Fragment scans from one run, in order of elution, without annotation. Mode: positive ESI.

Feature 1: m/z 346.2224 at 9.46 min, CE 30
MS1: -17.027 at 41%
       m/z     I(rel)
   58.5419        950
   61.1361        822
   70.5298        896
  107.7876        895
  113.2439        999
  114.8129        818
  131.1087        816
  246.4290        855
  309.7099        807

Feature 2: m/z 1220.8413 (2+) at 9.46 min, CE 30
       m/z     I(rel)
  184.0735        999
  235.2816         43
  524.3133         94
  525.3151         55
  598.0807         52
  645.4860        267
  646.4876         66
  769.4824        211
  770.4894         81
  806.5717         99
  807.5798         62
  828.5527        280
  829.5771         81
  830.5460         48
 1062.6906         50

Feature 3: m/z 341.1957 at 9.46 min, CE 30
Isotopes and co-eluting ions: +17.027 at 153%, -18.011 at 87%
       m/z     I(rel)
   56.6815        720
   63.0608        849
   73.0244        856
   89.6480        821
  113.7570        800
  278.5548        800
  314.2303        999

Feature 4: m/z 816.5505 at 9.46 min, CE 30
       m/z     I(rel)
   86.0968         92
  146.9821        165
  184.0732        999
  633.4885        141
  645.4866         60

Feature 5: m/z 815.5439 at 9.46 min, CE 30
       m/z     I(rel)
   88.1761        147
  102.6937        144
  103.2929        172
  112.4016        172
  146.9810        159
  154.0290        151
  163.3375        150
  184.0725        999

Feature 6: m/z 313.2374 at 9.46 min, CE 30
       m/z     I(rel)
   63.5566        848
   75.3466        778
   99.2074        999
  100.7206        948
  101.4242        953
  155.5047        840

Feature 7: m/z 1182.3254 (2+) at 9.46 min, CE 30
       m/z     I(rel)
  184.0732        999
  245.8073        452
  279.1085        430
  336.2893        522
  404.3239        460
 2199.0486        638

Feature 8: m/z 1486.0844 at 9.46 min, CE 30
       m/z     I(rel)
  184.0731        999
  326.6982        105
  963.9717         92
 1038.6893         98
 1390.8915        102

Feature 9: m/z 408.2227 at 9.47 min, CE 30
       m/z     I(rel)
   57.0699        719
   69.0955        518
   95.0850        999
   97.1011        638
  109.1009        552
  190.8079        464

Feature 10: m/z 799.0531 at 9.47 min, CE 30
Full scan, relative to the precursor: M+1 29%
       m/z     I(rel)
   86.0963        107
  146.9826        119
  184.0730        999
  261.7943         91
  645.4871        125
  679.3564         82
  699.3250         91

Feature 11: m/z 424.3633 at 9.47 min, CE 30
       m/z     I(rel)
  128.4892        977
  156.4672        929
  171.6364        999

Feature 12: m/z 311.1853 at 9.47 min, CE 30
       m/z     I(rel)
  128.6651        844
  154.2885        831
  239.0854        999

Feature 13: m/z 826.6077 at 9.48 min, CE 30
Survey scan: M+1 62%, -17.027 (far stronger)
       m/z     I(rel)
  184.0732        999
  487.4432         88
  504.3458        165
  524.3170        158
  525.3219         98

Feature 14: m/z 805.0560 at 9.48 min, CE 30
       m/z     I(rel)
   86.0964         45
  124.9998         28
  184.0731        999

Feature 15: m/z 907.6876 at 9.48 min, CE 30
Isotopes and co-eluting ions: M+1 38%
       m/z     I(rel)
  104.1253        304
  184.0741        999
  324.6682        362
  465.1268        309
  468.1087        372
  495.2068        280
  598.5375        309

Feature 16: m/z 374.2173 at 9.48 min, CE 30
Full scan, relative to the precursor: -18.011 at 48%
       m/z     I(rel)
   67.0243        999
   76.2935        933
  110.7476        885
  193.2422        840
  219.3542        962
  368.6468        842

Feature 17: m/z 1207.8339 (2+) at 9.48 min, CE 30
       m/z     I(rel)
  184.0732        999
  226.4155        103
  244.4663        105
  246.0375        104
  297.4308        110
  645.4868        171
  720.7786         92
  828.5524        193
 1285.7269         93

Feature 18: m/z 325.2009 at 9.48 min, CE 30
       m/z     I(rel)
   59.0015        999
   78.0845        840
  164.9354        946
  256.2556        966

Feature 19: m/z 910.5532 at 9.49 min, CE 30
       m/z     I(rel)
  132.9189        191
  146.9823        253
  184.0738        326
  645.4807        999
  646.4855        204
  759.3770        212
  769.4763        389
  828.5480        260

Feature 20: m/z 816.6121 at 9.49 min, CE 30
       m/z     I(rel)
   86.0968        101
  146.9820         84
  154.0594         45
  184.0731        999
  369.3958         48
  502.5851         49
  519.7131         58
  633.4910         92
  645.4871        154

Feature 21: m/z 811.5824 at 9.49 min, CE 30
       m/z     I(rel)
   86.0964         77
  184.0730        999
  185.0766        479
  186.0780        493
  187.0809        154

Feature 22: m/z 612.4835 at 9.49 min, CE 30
       m/z     I(rel)
  133.9290        909
  248.8845        808
  326.7970        873
  393.4551        953
  428.3062        825
  592.5422        999

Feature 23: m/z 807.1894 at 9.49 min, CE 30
       m/z     I(rel)
   86.0963         33
  184.0734        999
  185.0765         44

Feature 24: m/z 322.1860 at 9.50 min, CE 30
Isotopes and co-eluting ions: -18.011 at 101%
       m/z     I(rel)
   53.4426        879
   54.2656        849
   81.0288        999
  132.6160        796
  214.9198        888

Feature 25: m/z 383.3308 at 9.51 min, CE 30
       m/z     I(rel)
  136.0604        246
  200.9328        270
  221.8051        278
  295.0593        323
  383.3304        999

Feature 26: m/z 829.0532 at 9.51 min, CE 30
       m/z     I(rel)
   93.0696         22
   95.0853         23
  146.9817        717
  184.0736         23
  339.2889         65
  487.2224         49
  623.5037         87
  624.5057         40
  645.4853        999
  646.4891        422
  769.4773        267
  770.4819        123

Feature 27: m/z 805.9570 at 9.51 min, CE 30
       m/z     I(rel)
   86.0963         30
  184.0734        999

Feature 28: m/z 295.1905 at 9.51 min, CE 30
       m/z     I(rel)
   56.7192        999
   84.3104        889
  127.0174        794
  252.5628        875

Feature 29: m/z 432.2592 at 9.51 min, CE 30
       m/z     I(rel)
   50.5219        686
   54.6903        724
   60.5742        604
  113.2760        642
  132.8707        656
  145.8294        712
  152.4081        673
  155.3910        707
  204.3358        689
  408.6004        999

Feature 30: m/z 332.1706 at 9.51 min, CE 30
       m/z     I(rel)
   67.8533        845
   69.2756        909
   82.6350        999
  203.1107        895
  260.9725        974

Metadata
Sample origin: Caenorhabditis elegans
Acquired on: Thermo Orbitrap ID-X Tribrid
Study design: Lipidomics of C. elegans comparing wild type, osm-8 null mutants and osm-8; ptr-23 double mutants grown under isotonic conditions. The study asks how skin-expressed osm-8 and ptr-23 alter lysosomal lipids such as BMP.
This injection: medium: NGM plates with OP50, 51 mM NaCl; method: positive mode lipidomics, C18; time: day 1 adult; material: whole worms (day 1 adults); genotype: osm-8(dr170) ptr-23(dr180) double mutant
Title: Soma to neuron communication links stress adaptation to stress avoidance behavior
